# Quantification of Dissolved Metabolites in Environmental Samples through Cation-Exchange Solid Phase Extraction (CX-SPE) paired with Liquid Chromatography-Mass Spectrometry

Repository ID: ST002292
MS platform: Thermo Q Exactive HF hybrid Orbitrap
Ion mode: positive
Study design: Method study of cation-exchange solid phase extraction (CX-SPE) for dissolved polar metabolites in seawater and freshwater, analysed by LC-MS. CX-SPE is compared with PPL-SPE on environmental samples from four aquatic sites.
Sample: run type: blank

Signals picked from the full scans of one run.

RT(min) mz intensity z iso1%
3.00 586.138 4.7e4 - -
3.00 708.512 3.0e4 - -
3.00 358.234 3.0e4 - -
3.00 297.160 2.3e4 - -
3.00 313.144 2.3e4 - -
3.02 245.091 1.5e5 - -
3.02 226.971 5.3e4 - -
3.02 155.087 3.6e4 - -
3.02 289.249 2.3e4 - -
3.02 141.114 1.9e4 - -
3.04 341.104 1.2e5 - -
3.04 272.102 9.7e4 - -
3.04 431.385 6.3e4 - -
3.04 140.071 5.4e4 - -
3.04 224.092 3.4e4 - -
3.04 278.139 3.3e4 - -
3.04 371.229 2.8e4 - -
3.04 294.134 2.5e4 - -
3.04 158.081 2.4e4 - -
3.04 272.197 2.2e4 - -
3.04 280.170 2.1e4 - -
3.04 227.184 2.1e4 - -
3.04 214.180 2.1e4 - -
3.05 130.086 1.6e5 - -
3.05 394.234 7.0e4 - -
3.05 608.121 4.6e4 - -
3.05 302.223 3.6e4 - -
3.05 258.156 3.0e4 - -
3.05 195.088 2.1e4 - -
3.05 475.298 2.1e4 - -
3.07 160.006 2.5e4 - -
3.07 261.160 2.2e4 - -
3.07 109.102 2.2e4 - -
3.07 224.100 2.1e4 - -
3.07 244.118 2.1e4 - -
3.07 173.071 2.1e4 - -
3.10 103.087 1.2e5 - -
3.10 190.098 3.8e4 - -
3.10 216.159 2.3e4 - -
3.10 176.071 2.1e4 - -
3.11 281.186 3.0e4 - -
3.11 110.080 2.7e4 - -
3.11 157.134 2.1e4 - -
3.13 156.113 6.0e4 - -
3.13 80.948 4.4e4 - -
3.13 403.234 2.5e4 - -
3.13 156.139 2.4e4 - -
3.13 100.087 2.2e4 - -
3.14 216.066 3.2e4 - -
3.14 184.097 2.2e4 - -
3.14 213.160 2.0e4 - -
3.16 105.045 1.4e5 - -
3.16 213.094 1.4e5 - -
3.16 175.039 7.8e4 - -
3.16 131.076 5.8e4 - -
3.16 202.155 5.4e4 - -
3.16 211.297 3.6e4 - -
3.16 172.153 2.8e4 - -
3.16 134.072 2.3e4 - -
3.16 227.789 2.1e4 - -
3.16 78.956 2.1e4 - -
3.18 189.114 3.7e4 - -
3.19 436.343 2.8e4 - -
3.19 158.097 2.8e4 - -
3.19 299.160 2.5e4 - -
3.21 238.097 7.2e4 - -
3.21 215.103 2.3e4 - -
3.22 188.128 1.6e5 - -
3.22 127.021 6.7e4 - -
3.22 206.081 5.3e4 - -
3.22 251.055 2.7e4 - -
3.22 153.102 2.6e4 - -
3.22 209.102 2.6e4 - -
3.22 317.030 2.4e4 - -
3.22 252.138 2.3e4 - -
3.22 292.155 2.0e4 - -
3.24 302.306 4.3e4 - -
3.24 143.118 2.9e4 - -
3.24 97.065 2.8e4 - -
3.24 512.504 2.7e4 - -
3.24 172.097 2.2e4 - -
3.24 540.535 2.1e4 - -
3.24 94.053 1.9e4 - -
3.25 303.109 6.4e4 - -
3.25 398.265 2.9e4 - -
3.25 180.160 2.7e4 - -
3.25 220.170 2.4e4 - -
3.25 225.123 2.3e4 - -
3.25 167.093 2.3e4 - -
3.25 237.123 2.1e4 - -
3.27 141.066 3.8e4 - -
3.27 164.107 3.0e4 - -
3.27 391.190 2.1e4 - -
3.27 277.155 2.0e4 - -
3.29 156.066 1.0e5 - -
3.29 324.077 4.6e4 - -
3.29 123.056 2.9e4 - -
3.29 421.234 2.8e4 - -
3.29 297.160 2.6e4 - -
3.29 246.182 2.5e4 - -
3.29 73.085 2.2e4 - -
3.29 264.123 2.2e4 - -
3.29 61.062 1.9e4 - -
3.30 131.163 3.3e4 - -
3.30 438.180 3.1e4 - -
3.30 467.147 2.7e4 - -
3.30 112.062 2.6e4 - -
3.30 306.170 2.3e4 - -
3.30 141.102 2.3e4 - -
3.30 127.050 2.1e4 - -
3.32 107.050 3.6e4 - -
3.32 120.081 2.9e4 - -
3.32 93.035 2.8e4 - -
3.32 162.055 2.6e4 - -
3.32 144.081 2.6e4 - -
3.32 289.249 2.5e4 - -
3.32 358.163 2.5e4 - -
3.32 164.071 2.5e4 - -
3.32 134.071 2.4e4 - -
3.32 211.108 2.4e4 - -
3.33 122.060 3.7e4 - -
3.33 137.107 3.2e4 - -
3.33 244.154 2.5e4 - -
3.33 281.150 2.5e4 - -
3.33 244.118 2.3e4 - -
3.33 506.206 2.0e4 - -
3.33 148.112 1.9e4 - -
3.33 536.166 1.8e4 - -
3.35 201.124 2.4e4 - -
3.35 120.066 2.1e4 - -
3.35 243.134 1.9e4 - -
3.36 313.996 3.8e4 - -
3.36 218.139 3.2e4 - -
3.36 284.150 2.4e4 - -
3.36 132.056 2.0e4 - -
3.38 72.045 6.3e4 - -
3.38 131.082 2.6e4 - -
3.38 195.088 2.5e4 - -
3.40 187.079 8.5e4 - -
3.40 253.065 3.0e4 - -
3.40 144.928 2.7e4 - -
3.40 82.053 2.2e4 - -
3.40 217.107 2.2e4 - -
3.40 210.059 2.1e4 - -
3.40 221.136 1.8e4 - -
3.40 141.114 1.6e4 - -
3.41 371.092 2.8e4 - -
3.41 407.050 2.7e4 - -
3.41 161.096 2.7e4 - -
3.41 229.199 2.7e4 - -
3.41 213.160 2.6e4 - -
3.43 512.504 2.6e4 - -
3.43 117.066 2.4e4 - -
3.43 183.113 2.3e4 - -
3.43 255.207 2.3e4 - -
3.44 150.113 9.5e4 - -
3.44 97.065 2.6e4 - -
3.44 192.069 2.2e4 - -
3.46 211.297 3.4e4 - -
3.46 212.898 3.3e4 - -
3.47 117.103 2.5e4 - -
3.47 246.079 2.3e4 - -
3.47 246.134 2.3e4 - -
3.49 88.051 2.2e4 - -
3.49 149.060 2.1e4 - -
3.49 280.155 2.1e4 - -
3.51 176.092 3.5e4 - -
3.51 124.112 2.3e4 - -
3.51 229.126 1.9e4 - -
3.52 103.087 9.4e4 - -
3.52 346.155 5.3e4 - -
3.52 158.081 2.6e4 - -
3.52 209.013 2.1e4 - -
3.54 274.012 2.9e4 - -
3.54 123.081 2.7e4 - -
3.54 224.100 2.6e4 - -
3.54 96.058 2.4e4 - -
3.54 318.301 2.3e4 - -
3.54 139.098 2.1e4 - -
3.54 251.055 2.0e4 - -
3.54 175.098 1.9e4 - -
3.55 101.108 1.8e4 - -
3.57 121.040 9.6e4 - -
3.57 120.056 5.7e4 - -
3.57 364.212 2.3e4 - -
3.57 157.134 2.3e4 - -
3.57 209.092 2.1e4 - -
3.57 222.149 2.0e4 - -
3.58 139.018 2.4e4 - -
3.58 281.186 2.3e4 - -
3.58 252.138 2.3e4 - -
3.58 161.096 1.8e4 - -
3.60 139.050 8.8e4 - -
3.60 315.218 2.9e4 - -
3.60 100.087 2.4e4 - -
3.60 461.273 2.2e4 - -
3.60 208.133 2.2e4 - -
3.60 183.113 2.1e4 - -
3.62 244.118 2.2e4 - -
3.62 173.071 2.0e4 - -
